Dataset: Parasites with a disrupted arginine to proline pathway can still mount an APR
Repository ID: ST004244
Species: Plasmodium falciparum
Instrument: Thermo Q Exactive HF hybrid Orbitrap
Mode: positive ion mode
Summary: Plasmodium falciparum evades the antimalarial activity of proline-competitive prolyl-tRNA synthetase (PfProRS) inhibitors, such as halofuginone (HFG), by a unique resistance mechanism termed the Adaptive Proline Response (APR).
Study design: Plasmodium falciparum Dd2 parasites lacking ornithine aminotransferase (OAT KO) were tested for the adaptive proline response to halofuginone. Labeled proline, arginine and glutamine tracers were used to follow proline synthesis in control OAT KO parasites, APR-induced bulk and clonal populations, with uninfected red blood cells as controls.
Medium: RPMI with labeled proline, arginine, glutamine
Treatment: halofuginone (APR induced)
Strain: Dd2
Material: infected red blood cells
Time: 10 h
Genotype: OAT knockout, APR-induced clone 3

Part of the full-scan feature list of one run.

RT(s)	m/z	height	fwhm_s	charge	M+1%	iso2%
309	165.114	1.0e6	9	-	-	-
309	122.097	7.4e5	4	-	-	-
309	342.044	6.9e5	20	-	-	-
309	717.060	5.7e5	30	1	7	-
310	340.047	1.6e6	20	-	-	-
310	711.069	1.1e6	29	-	-	-
310	179.041	7.0e5	4	-	-	-
310	391.053	5.0e5	26	-	-	-
310	393.050	4.9e5	28	-	-	-
310	158.027	1.3e6	3	-	-	-
310	198.185	2.7e6	2	-	-	-
310	446.053	1.2e6	30	-	-	-
310	285.047	6.6e5	30	-	-	-
310	442.059	4.2e5	20	-	-	-
311	177.044	6.9e5	3	-	-	-
312	692.522	1.1e6	3	1	39	9
312	718.538	5.3e5	3	1	51	-
312	720.554	5.0e5	3	1	41	10
312	137.046	1.5e6	3	-	-	-
312	623.503	7.6e5	3	1	44	-
312	651.534	5.5e5	3	1	48	-
312	690.506	5.3e5	3	1	41	-
313	173.021	5.2e5	1	-	-	-
313	792.574	3.0e6	4	1	46	-
313	625.518	2.1e6	3	1	46	-
313	775.547	1.5e6	3	-	-	-
313	627.534	1.5e6	4	1	47	-
313	773.532	8.8e5	3	1	47	-
313	794.591	8.0e5	4	-	-	-
313	101.071	5.6e5	23	-	-	-
313	777.564	4.7e5	3	1	55	26
313	653.551	4.7e5	3	1	49	-
313	98.984	4.6e5	3	-	-	-
313	766.558	3.3e6	3	1	48	12
313	790.558	2.1e6	3	1	46	-
313	339.289	1.8e6	3	1	25	-
313	749.531	1.6e6	3	1	51	11
313	764.542	1.6e6	3	1	42	-
313	788.543	1.0e6	3	1	53	-
313	589.519	9.5e5	3	1	34	-
